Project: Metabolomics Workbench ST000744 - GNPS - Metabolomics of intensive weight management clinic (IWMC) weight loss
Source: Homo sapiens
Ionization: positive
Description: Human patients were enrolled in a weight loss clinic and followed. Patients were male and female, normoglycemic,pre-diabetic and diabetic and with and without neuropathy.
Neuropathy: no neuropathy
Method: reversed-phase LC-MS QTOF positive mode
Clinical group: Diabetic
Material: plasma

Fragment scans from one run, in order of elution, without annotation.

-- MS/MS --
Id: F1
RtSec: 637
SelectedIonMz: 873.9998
peak_mz  Int.
573.4829  20
574.4894  35
575.5018  81
576.5056  100
577.5131  26
599.4963  33
600.5043  83
601.5189  37
602.5148  21
856.7448  31

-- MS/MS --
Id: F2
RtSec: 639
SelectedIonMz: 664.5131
peak_mz  Int.
367.3339  14
369.3520  100
495.2704  12
496.2656  7
496.2911  6
551.3232  6
552.3407  31
608.3878  24
629.5221  14
647.5460  11

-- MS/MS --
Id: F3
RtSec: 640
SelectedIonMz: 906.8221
peak_mz  Int.
603.5233  4
604.5302  7
605.5366  10
606.5447  11
607.5519  9
608.5604  5
609.5639  3
633.5664  2
889.7981  2
906.8273  100

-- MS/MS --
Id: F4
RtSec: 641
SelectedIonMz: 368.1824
peak_mz  Int.
81.0724  3
88.1130  100
89.1164  53
90.1196  5
102.0955  5
102.1259  3
145.0987  6
260.2384  3
323.3179  10

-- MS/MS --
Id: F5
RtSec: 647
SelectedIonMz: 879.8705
peak_mz  Int.
551.5029  3
552.5072  5
577.5178  66
578.5209  89
579.5324  66
580.5356  87
605.5486  69
606.5523  100
862.7937  8
877.0117  5

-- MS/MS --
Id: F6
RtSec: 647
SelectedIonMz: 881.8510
peak_mz  Int.
577.5147  12
578.5211  44
579.5256  88
580.5317  100
581.5394  79
582.5438  60
605.5497  10
606.5529  47
607.5562  93
608.5594  85

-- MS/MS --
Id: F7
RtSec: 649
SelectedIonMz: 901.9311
peak_mz  Int.
599.4883  6
600.5046  8
601.5191  52
602.5190  100
602.6230  7
603.5074  8
603.5344  27
604.5347  65
628.5287  9
884.7750  31

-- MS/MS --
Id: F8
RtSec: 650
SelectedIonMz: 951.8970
peak_mz  Int.
102.0923  1
102.1283  18
103.0872  1
103.1309  2
951.9061  100

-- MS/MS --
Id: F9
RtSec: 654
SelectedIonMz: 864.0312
peak_mz  Int.
563.5295  50
564.5386  93
577.5157  11
578.5241  20
589.5504  41
590.5540  100
604.5218  4
846.7919  29

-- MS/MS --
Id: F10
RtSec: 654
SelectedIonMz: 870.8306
peak_mz  Int.
573.4817  8
575.4916  2
579.5300  3
580.5297  11
581.5359  34
582.5368  39
583.5471  24
597.4913  3
853.7280  2
870.8176  100

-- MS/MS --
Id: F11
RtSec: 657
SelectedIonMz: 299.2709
peak_mz  Int.
96.9531  11
130.9376  77
135.0004  7
152.0324  13
153.0126  7
187.0008  100
243.0620  36
281.0450  8
281.2456  6
299.2745  88

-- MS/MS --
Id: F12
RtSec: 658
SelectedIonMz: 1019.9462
peak_mz  Int.
369.3518  30
651.6116  1
731.6691  1
737.6989  2
937.8167  19
1019.9411  100

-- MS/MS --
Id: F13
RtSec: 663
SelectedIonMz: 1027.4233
peak_mz  Int.
633.9223  8
634.9316  89
635.9407  10
760.0146  13
1027.4219  100

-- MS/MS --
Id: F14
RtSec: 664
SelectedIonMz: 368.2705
peak_mz  Int.
88.1136  100
89.1166  54
90.1221  8
102.0902  4
147.1223  3
199.9701  5
323.3125  7
368.2694  65

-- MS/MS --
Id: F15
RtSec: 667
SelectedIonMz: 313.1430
peak_mz  Int.
91.0550  77
149.0224  100
187.0327  5
205.0863  16
226.9937  4
239.0723  10
269.0385  7
281.2531  7
296.2299  4
313.1458  49

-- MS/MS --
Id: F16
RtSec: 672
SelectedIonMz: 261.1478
peak_mz  Int.
88.1165  8
98.9768  100
99.9757  4
140.0020  36
141.0072  23
159.0401  17
160.0126  11
160.0447  42
242.9706  34
244.1490  7

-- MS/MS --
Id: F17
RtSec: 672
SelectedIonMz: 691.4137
peak_mz  Int.
301.1401  27
369.3518  11
370.3538  17
413.2650  100
691.4172  34

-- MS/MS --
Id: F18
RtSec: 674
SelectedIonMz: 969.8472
peak_mz  Int.
600.4996  10
601.5102  11
602.5251  10
604.5421  5
669.6166  27
670.6163  66
671.6210  40
672.6322  100
673.6450  5
952.8733  70

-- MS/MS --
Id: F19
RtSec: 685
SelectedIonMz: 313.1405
peak_mz  Int.
91.0553  76
105.0290  4
149.0229  100
205.0855  34
226.9896  4
239.0727  4
269.0322  11
281.2454  6
296.2057  5
313.1432  56

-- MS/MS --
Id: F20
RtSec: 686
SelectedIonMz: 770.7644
peak_mz  Int.
97.1007  3
184.0731  3
296.2592  3
473.5110  3
475.5218  21
529.5621  3
705.4620  3
735.6158  6
753.7478  48
770.7754  100

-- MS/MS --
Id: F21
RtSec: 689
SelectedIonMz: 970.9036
peak_mz  Int.
601.5161  5
671.6296  24
673.6456  22
697.6149  1
697.6480  2
953.8930  8
970.8918  100

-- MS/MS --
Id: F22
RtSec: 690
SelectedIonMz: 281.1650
peak_mz  Int.
121.0284  4
122.0319  3
149.0231  54
150.0263  80
151.0279  100
205.0861  3
206.0886  7
207.0913  18
281.1651  23

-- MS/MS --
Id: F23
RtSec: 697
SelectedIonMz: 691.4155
peak_mz  Int.
301.1404  33
369.3531  4
370.3518  5
413.2658  100
691.4144  39

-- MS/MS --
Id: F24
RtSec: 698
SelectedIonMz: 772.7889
peak_mz  Int.
279.2306  3
298.2766  2
475.5216  30
492.5540  5
571.6125  3
643.6397  3
755.7625  58
772.7888  100

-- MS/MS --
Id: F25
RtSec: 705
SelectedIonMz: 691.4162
peak_mz  Int.
301.1399  32
369.3509  3
370.3537  4
413.2653  100
691.4122  41

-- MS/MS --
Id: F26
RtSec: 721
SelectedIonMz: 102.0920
peak_mz  Int.
57.0728  3
58.0681  15
60.0473  100
60.0837  37
74.0981  10
102.0909  27

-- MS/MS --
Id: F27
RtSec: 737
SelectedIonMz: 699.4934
peak_mz  Int.
429.2313  1
499.1567  1
522.1376  1
579.5311  13
595.1671  2
601.5124  18
639.1608  12
657.1691  2
699.4871  100
